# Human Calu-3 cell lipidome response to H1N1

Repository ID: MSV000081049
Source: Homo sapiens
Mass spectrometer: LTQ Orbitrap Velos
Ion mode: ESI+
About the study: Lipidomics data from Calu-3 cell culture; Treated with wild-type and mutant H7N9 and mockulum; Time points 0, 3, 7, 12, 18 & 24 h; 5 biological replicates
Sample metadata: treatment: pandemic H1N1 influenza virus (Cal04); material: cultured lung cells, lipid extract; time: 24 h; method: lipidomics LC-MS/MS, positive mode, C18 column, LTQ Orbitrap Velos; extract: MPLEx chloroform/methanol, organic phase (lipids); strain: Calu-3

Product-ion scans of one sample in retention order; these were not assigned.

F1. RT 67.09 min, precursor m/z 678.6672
INTENSE, >33%:
184.0705
MODERATE, 8-33%:
247.2012	133.0837	264.2641	310.3045	121.0630	328.3165	291.2279
FAINT, <8%:
95.0845	474.0533	315.3100	331.2813	131.1515	108.9892	165.9832	659.4886	659.4191	132.9264

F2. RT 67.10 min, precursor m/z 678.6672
INTENSE, >33%:
660.6943	661.5407
MODERATE, 8-33%:
662.4840	622.3599	184.1392
FAINT, <8%:
623.4537	537.5917	309.1889	291.2026	642.5140	483.4106	626.3806	361.1739

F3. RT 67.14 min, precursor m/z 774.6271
INTENSE, >33%:
184.0283
MODERATE, 8-33%:
731.5378
FAINT, <8%:
756.8157	718.5798	510.4743	728.9437	618.7471

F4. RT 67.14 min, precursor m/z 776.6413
INTENSE, >33%:
183.9703
FAINT, <8%:
664.6282	692.5636	185.0505	538.6209	591.6829

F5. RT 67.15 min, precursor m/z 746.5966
INTENSE, >33%:
183.9758
MODERATE, 8-33%:
184.9725
FAINT, <8%:
730.5408	477.1617	704.6140	727.7633	716.7209	729.4862	490.4287

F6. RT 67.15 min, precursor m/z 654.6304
INTENSE, >33%:
636.6625	637.7205
MODERATE, 8-33%:
619.6074
FAINT, <8%:
596.4343	368.3177	323.3336	398.3951	297.3216	369.3711	597.4365	618.5927	594.4849	371.3558	599.4744	542.6198	329.2871	646.3925	400.3732	342.3142	598.4809	595.5518	340.8964	509.6583	355.3050	547.3624	583.6982	301.2114	544.1170

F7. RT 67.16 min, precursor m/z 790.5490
INTENSE, >33%:
183.9937
MODERATE, 8-33%:
772.6238	605.4969	773.5908	734.4354	754.8159	466.3870	518.5304	517.4895	748.6614	762.7920	678.2899	504.5898	731.2750	747.5712	666.4799	703.7913	600.6260
FAINT, <8%:
622.5144	590.7617	471.4334	493.1945	491.2890	644.7001	296.9464	746.4054	534.3448	755.7075

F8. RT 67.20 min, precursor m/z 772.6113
INTENSE, >33%:
183.9784
MODERATE, 8-33%:
754.7550	755.7823	439.3806
FAINT, <8%:
504.3835	544.5907	763.0516	674.5972	440.4186	372.3746	616.9672	600.6262	191.9167	628.5645	180.9872	314.2556	489.7159	702.8085	493.5429	356.2689	461.5251	521.3973	713.2465	727.0638	516.3286	228.1118	631.4851

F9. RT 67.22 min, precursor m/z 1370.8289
INTENSE, >33%:
1284.6467	1354.0605	1158.7979	1335.4822	1241.1038	1172.8896	851.6851	826.6866	1326.1652	809.6831	1285.3511
MODERATE, 8-33%:
1354.8021	1143.6116	1115.8367	1259.2651	853.3484	1353.0465	1230.0459	1341.5651	1021.0328	1096.3132	562.5965	1297.2069	807.8452	726.2520	577.6449	1045.6884	854.6814

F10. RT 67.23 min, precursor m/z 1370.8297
INTENSE, >33%:
1310.9045	949.6208	1352.3782	1163.8915	1353.5319	1313.1311	430.3340	1288.1556	489.4778	443.3813	1044.1533	390.0157	1250.3821	962.9644
MODERATE, 8-33%:
1183.1139	845.5955	1271.8846	1137.9572	1165.5840	1244.2712	675.6549	351.3109	1062.9860	936.8035	1334.2336	810.5927	429.2355	521.4326

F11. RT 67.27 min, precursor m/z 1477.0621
INTENSE, >33%:
274.9651	601.5101
MODERATE, 8-33%:
602.5132	1298.5311	265.2470	256.9532
FAINT, <8%:
1269.8210	1046.0834	599.4847	369.3086	763.9658	241.1518	1029.4681	326.0599	1163.0996	1193.7695	578.0887	407.2366	863.5175	389.2254	1009.6898	274.0755	135.1144	275.9668	155.1112	619.9197	214.1878	641.5541

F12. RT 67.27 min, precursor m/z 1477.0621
INTENSE, >33%:
875.5770	876.5721	601.4542
MODERATE, 8-33%:
602.5802	877.6382	873.6166	878.5691	874.5343
FAINT, <8%:
603.7697	855.5873	857.5455	599.5818	882.6383	900.6122	858.5885	902.6644

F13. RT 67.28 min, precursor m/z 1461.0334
INTENSE, >33%:
1442.3542	1443.7925	860.0389	848.7083	1375.9310	504.5754	602.7214	886.6034	634.3236	1250.4227	1204.0155	858.8435	898.5431
MODERATE, 8-33%:
1243.9835	822.5563	1129.8278	1131.4608	852.6055	840.4352	873.5168	1288.5155	1074.7932	879.4680	343.2673	1401.4043	1079.1793	857.8467	547.4619

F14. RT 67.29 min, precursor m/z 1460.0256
INTENSE, >33%:
859.7086	1296.2449	589.7589	603.9852	1441.8214	849.5581	1442.7126	585.7952	886.7581
MODERATE, 8-33%:
1347.9152	592.5093	1401.1588	578.8226	340.1644	840.6091	867.9906	856.8162	885.7162	444.1371	858.7411	1415.5911	899.6157	871.8876	1074.7340	1122.7646	1355.2924	1153.3032	390.2241

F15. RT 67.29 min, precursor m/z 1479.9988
INTENSE, >33%:
274.9652	603.5254
MODERATE, 8-33%:
256.9550	602.5136	604.5288	265.2487	601.5114
FAINT, <8%:
95.0843	109.0998	121.0996	605.5332	877.4810	97.1000	135.1148	275.9679	176.9895	195.0001	149.1302	613.2422	123.1151	247.2388	184.0702

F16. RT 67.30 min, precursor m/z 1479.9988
INTENSE, >33%:
877.5195	876.5551	603.5676
MODERATE, 8-33%:
878.5072	875.5334	601.5489	604.5558	602.5516
FAINT, <8%:
879.4927	859.5209	605.6086

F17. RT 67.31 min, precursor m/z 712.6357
INTENSE, >33%:
467.4023	495.4333	439.3720	523.4642
MODERATE, 8-33%:
95.0843	109.0998	211.2023	183.1715	155.1408	239.2334	123.1151
FAINT, <8%:
137.1305	97.0999	111.1154	551.4957

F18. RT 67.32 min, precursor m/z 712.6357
INTENSE, >33%:
425.4447
MODERATE, 8-33%:
211.0621	311.2893	426.4301	583.6237	694.9340	495.5133	467.4184	433.3866	423.3742	566.7646	444.4452	676.4392	621.6768	485.5480	294.3336	277.1027	377.1044
FAINT, <8%:
650.4043	653.2307	406.1151	473.4705	352.9135	523.4875

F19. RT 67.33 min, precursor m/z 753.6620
INTENSE, >33%:
392.2645	393.2947	735.6573	364.2306
MODERATE, 8-33%:
695.4745	361.2697	362.2982	365.2142	736.6864	710.7347	390.3129	612.5999	655.5575	735.0261	711.5852	709.5475	697.3798	391.4787	468.4170
FAINT, <8%:
389.3398	641.5004	454.4896	453.4559	694.5151	467.4536	564.7496	591.6580	549.3616

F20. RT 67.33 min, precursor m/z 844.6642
INTENSE, >33%:
184.0786	593.4330
MODERATE, 8-33%:
785.7034	352.3255	591.3289	789.4926	788.5950	770.4365	562.7756	756.8632	552.5985	826.1102	635.2122	842.3125	787.0457	698.5393	603.7080	649.5117
FAINT, <8%:
744.7821	340.9619	378.4505	623.6914	560.5647	489.6923	718.5240	611.4052	559.5952	579.7737

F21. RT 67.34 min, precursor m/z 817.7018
INTENSE, >33%:
183.9671
MODERATE, 8-33%:
799.7601	693.6543	185.0680
FAINT, <8%:
671.7972	801.7845	673.5894	676.6230	533.5620	800.7815	424.5052

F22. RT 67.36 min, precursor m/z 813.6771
INTENSE, >33%:
795.7118	184.0354	754.5872	606.7741
MODERATE, 8-33%:
557.5250	715.6687	771.0148	628.6864	388.4059	208.0220	425.1125	571.7460	471.5347	685.5197	561.6141	475.3812	535.6177	489.2024	531.5143	364.4246	699.5784
FAINT, <8%:
205.1443	564.4848	753.6877	339.3593	265.9675	796.7751	646.6448

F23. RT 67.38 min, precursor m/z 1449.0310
INTENSE, >33%:
873.7994	848.5273	875.5876
MODERATE, 8-33%:
850.6675	849.5924	1412.4348	872.7194	876.6160	833.1246	1414.3362	1430.7970	574.4342	954.5380	1390.0468	1431.4110	602.5211	599.8466	1417.3820	1403.1738	1004.1410	871.6836	1119.2030	1329.2606	575.6682
FAINT, <8%:
601.6270	874.5396	573.7671	613.4476

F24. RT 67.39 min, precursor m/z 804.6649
INTENSE, >33%:
183.9922
MODERATE, 8-33%:
185.0328	186.0570
FAINT, <8%:
619.6887	663.6945	605.5645	786.7322	549.5133	787.7419

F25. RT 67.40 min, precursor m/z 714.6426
INTENSE, >33%:
525.5054	441.3836	469.4428	440.4098	468.4214	524.4827	497.5021	496.4393
MODERATE, 8-33%:
553.5227	439.3773	467.4021	552.5874	523.4780	495.4617	696.6666
FAINT, <8%:
655.5618	551.6547	697.5767

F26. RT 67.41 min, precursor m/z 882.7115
INTENSE, >33%:
184.1354	827.5103	865.1010
MODERATE, 8-33%:
823.8541	822.4927	626.3326	741.8005	864.2864	854.3427	185.1453	435.2606	839.3643	654.1319	598.5794	525.4399	714.5459	600.5779	458.3638	795.9926
FAINT, <8%:
499.4449	756.2136	677.5405	426.4013	578.2805	645.5579	605.7381	866.2051	699.6594

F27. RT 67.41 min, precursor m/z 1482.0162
INTENSE, >33%:
274.9652
MODERATE, 8-33%:
256.9553	604.5281	95.0844	176.9895	109.0998	603.5239	121.0995	605.5329	275.9687	135.1147
FAINT, <8%:
1268.6274	265.2509	194.9999	276.9689	184.0706	97.0999	93.0690	123.1160	247.2377	266.2532	1297.2693	107.0842	136.1188	545.5694	533.3624	1299.3541	793.5635

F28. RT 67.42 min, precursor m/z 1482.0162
INTENSE, >33%:
878.5509	877.6012	879.5298	604.6094
MODERATE, 8-33%:
603.5834	605.5907
FAINT, <8%:
876.7247	880.5497	860.5323	859.6720	602.5714

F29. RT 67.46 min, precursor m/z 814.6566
INTENSE, >33%:
184.0137
MODERATE, 8-33%:
797.7510	392.4146	477.5113	393.3285	476.3734
FAINT, <8%:
798.7870	424.4574	364.1633	185.0142	452.5406	391.4455	451.4202	466.4594	365.4037	773.6378	493.5747	295.3658

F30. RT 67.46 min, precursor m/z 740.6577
INTENSE, >33%:
440.3759	551.4866	441.3786	467.3949	579.5156	466.3914	495.4259	550.4832	494.4224	468.4062	439.3730	469.4081
MODERATE, 8-33%:
465.3867	523.4528	95.0845	578.5151	681.4764	549.4800	493.4161	522.4520	184.0692	155.1407
FAINT, <8%:
109.1002	146.9804	97.1001	121.0994	733.6221	240.2397

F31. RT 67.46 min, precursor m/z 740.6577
INTENSE, >33%:
551.5120	440.4083	441.3951	579.5643	467.4349	550.5349	466.4330	439.4148	723.6631	495.4441	468.4505	494.4538	578.5656	469.4526
MODERATE, 8-33%:
523.5099	522.4974	465.4260	549.5651	493.4842	722.6781	577.6122
FAINT, <8%:
521.5754	681.5044	552.2170	496.4773	497.5298

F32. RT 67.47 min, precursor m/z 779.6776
INTENSE, >33%:
721.6223	762.8945	609.5306	656.8231	737.9021
MODERATE, 8-33%:
479.4584	525.7573	610.5193	527.3528	643.4456	414.3454	507.7729	695.4719	395.1459	359.3262	499.4925	481.4665	185.1830	722.6743	655.7949	592.4120	612.7668	335.1725	664.8801	362.2487	669.7291	719.7018	637.8560

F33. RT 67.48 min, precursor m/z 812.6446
INTENSE, >33%:
753.5896	794.7881	423.3821	725.6154	769.5338	808.7629	562.5750	629.7309	627.5262	500.4045	510.6090	631.5548	783.4435	795.6792	650.8108	440.4155	384.0471
MODERATE, 8-33%:
313.2033	534.5930	711.5969	257.1584	315.3939	714.7378	183.9918	490.2343

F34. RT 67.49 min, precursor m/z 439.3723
INTENSE, >33%:
95.0843	109.0997	127.1099	439.3719
MODERATE, 8-33%:
123.1151	327.0733	97.0999	383.1355	155.1408	137.1304	239.2335
FAINT, <8%:
111.1152	211.2024	151.1458	221.2222	183.1712	165.1608	125.1307

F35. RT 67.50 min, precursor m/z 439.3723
INTENSE, >33%:
239.1661	127.0662	211.1783
MODERATE, 8-33%:
155.1359	137.0381	383.1434	183.1005	109.0307	95.0827
FAINT, <8%:
221.2480	97.1362	165.1887	151.1616	193.1951	125.1578

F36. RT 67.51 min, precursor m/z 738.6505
INTENSE, >33%:
439.3719	465.3870	577.5101	549.4795
MODERATE, 8-33%:
493.4178	467.4021	95.0843	109.0998	127.1100	265.2486	239.2332	155.1408	521.4483	97.0999	123.1152
FAINT, <8%:
121.0995	137.1305	135.1149	237.2178	111.1154	247.2381	211.2021	149.1304	165.1613	151.1460

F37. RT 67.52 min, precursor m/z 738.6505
INTENSE, >33%:
439.4167	577.5411	465.4358	549.5271
MODERATE, 8-33%:
467.4528	493.4710	721.6353	521.4918
FAINT, <8%:
440.0689	495.4528

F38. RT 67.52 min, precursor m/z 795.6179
INTENSE, >33%:
197.0126	615.7051	737.9185	625.8521	331.3285	777.8890	329.0529	509.5588	779.0645	419.4154	553.5031
MODERATE, 8-33%:
265.2914	500.2209	671.4834	697.7146	294.3205	766.3192	357.2245	713.8270	736.7241	182.0909	453.4608	449.4611	529.4596	455.2208	475.4846	481.4684	183.9978

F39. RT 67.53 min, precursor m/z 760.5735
INTENSE, >33%:
183.9889
MODERATE, 8-33%:
742.7560
FAINT, <8%:
381.2311	718.9567	505.0359	496.4263	717.7185	478.4861

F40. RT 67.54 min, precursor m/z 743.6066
INTENSE, >33%:
599.5488	461.3771	487.3956	571.5150
MODERATE, 8-33%:
515.4503	489.4428	577.5489	600.5427	439.3703	465.4344	543.4547
FAINT, <8%:
488.4301	549.5851	683.5353	572.5773	462.4081	467.5269	684.5645	725.6528	493.4268	602.5630	473.3182	183.9805

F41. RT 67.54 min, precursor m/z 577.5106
INTENSE, >33%:
95.0844	109.0998	97.0999	121.0995
MODERATE, 8-33%:
135.1149	123.1152	93.0687	107.0842	111.1153	149.1303	577.5107	137.1306
FAINT, <8%:
265.2487	163.1457	151.1459	247.2389	165.1612	111.0790	239.2327	153.1249	177.1613	97.0639	125.0943	99.0794	197.0780	139.1102	113.0946	125.1308

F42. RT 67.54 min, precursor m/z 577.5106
INTENSE, >33%:
265.3014	239.2594	321.3463
MODERATE, 8-33%:
503.4694	313.3096	266.3194
FAINT, <8%:
323.3918	163.1574	123.1500	311.3614	238.2955	559.6889	264.2676	521.7053	560.8113	240.1944	205.0747	152.0418	153.0949	355.0198	137.1676	303.2987	165.1591	335.3612	365.2947	155.1442	453.5309	135.1661

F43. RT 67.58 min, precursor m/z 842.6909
INTENSE, >33%:
184.0605
MODERATE, 8-33%:
812.9688	824.4460
FAINT, <8%:
787.7804	585.7426	796.0719	718.6450	662.6483	273.0995	783.6490	574.6664	701.7878	814.8917	523.5408	486.3865	618.5966	602.6808	314.1686	536.6802	729.5570	604.3329	719.6354	560.6274	517.2996	826.7133

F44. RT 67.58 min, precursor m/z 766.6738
INTENSE, >33%:
184.0704	466.3905	467.3936	605.5305	577.5011	465.3866
MODERATE, 8-33%:
109.0997	495.4246	494.4214	95.0844	146.9796	127.1099	604.5298	265.2496	266.2510	135.1147	121.0996	576.4985	97.0997	707.4826	549.4717	493.4185
FAINT, <8%:
123.1150	668.4648	128.1133	110.1027	155.1408	136.1179

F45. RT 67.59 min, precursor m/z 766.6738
INTENSE, >33%:
467.5433	749.6982	577.5325	605.5821	707.6681	465.4775
MODERATE, 8-33%:
576.6332	495.4983	494.6027	604.6363	620.7771	748.6571	668.4872	642.6445	548.4883	184.0575	758.3044
FAINT, <8%:
469.4802	493.4774	549.4981	731.7087	528.5784	522.6272	625.5686	731.0715	722.8885	723.5391	737.2284

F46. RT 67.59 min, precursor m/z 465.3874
INTENSE, >33%:
465.3873	127.1101	109.0998	95.0844
MODERATE, 8-33%:
121.0996	135.1150	265.2489	97.1000	149.1304	155.1408	123.1153	137.1306
FAINT, <8%:
111.1155	247.2385	107.0842	93.0687	163.1457	237.2176	151.1460	165.1614	153.1253	111.0791	219.2076	139.1096	177.1614	97.0636	191.1757	99.0790

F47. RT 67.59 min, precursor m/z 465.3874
INTENSE, >33%:
265.2243
MODERATE, 8-33%:
127.0709	247.2336	321.3345	237.2597	135.1449	201.1137
FAINT, <8%:
229.1865	149.0580	155.1081	391.4343	121.1081	219.1895	151.0746	123.0992	293.2607	111.1039	163.1502	95.1239

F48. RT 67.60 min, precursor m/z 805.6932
INTENSE, >33%:
184.0705
MODERATE, 8-33%:
185.0741	186.0747
FAINT, <8%:
124.9974	146.9792	187.0768	550.4454	454.0230	220.2189	579.5674	703.9795	457.7190	256.7589

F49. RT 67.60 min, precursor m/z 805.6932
INTENSE, >33%:
682.7599	788.7606	747.7356	550.6816	184.0003	747.0729	623.6192
MODERATE, 8-33%:
789.7223	763.6407	662.5765	748.9528	185.0539	185.9908	769.6279	549.5132	800.8865	665.8634	778.0345	590.8242	621.7493	764.6863	675.8623	645.6660	506.9758	684.0098	634.8363	720.2705	765.5271

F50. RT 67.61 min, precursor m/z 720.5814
INTENSE, >33%:
184.1281
MODERATE, 8-33%:
462.4347	575.5938	594.4854	553.4783	701.7402	463.4534	434.4119
FAINT, <8%:
326.3026	705.2351	593.5719	441.4263	702.4741	675.3666	660.9006	566.7310	294.2823	535.5287	676.7338	507.3061	446.5394	574.6077	603.5945	537.6267	637.6498	515.2427	492.3118	706.1471

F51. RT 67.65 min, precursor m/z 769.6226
INTENSE, >33%:
769.6212
MODERATE, 8-33%:
465.3871	487.3684	184.0706
FAINT, <8%:
603.5257	625.5071	575.4951	597.4761	515.3989	493.4178	265.2489	95.0843	109.0998	127.1101	467.4023	489.3849	185.0741	97.0999	710.5078	491.4019	547.4631	513.3830	135.1153	569.4453	121.0994	146.9796	519.4284	541.4133
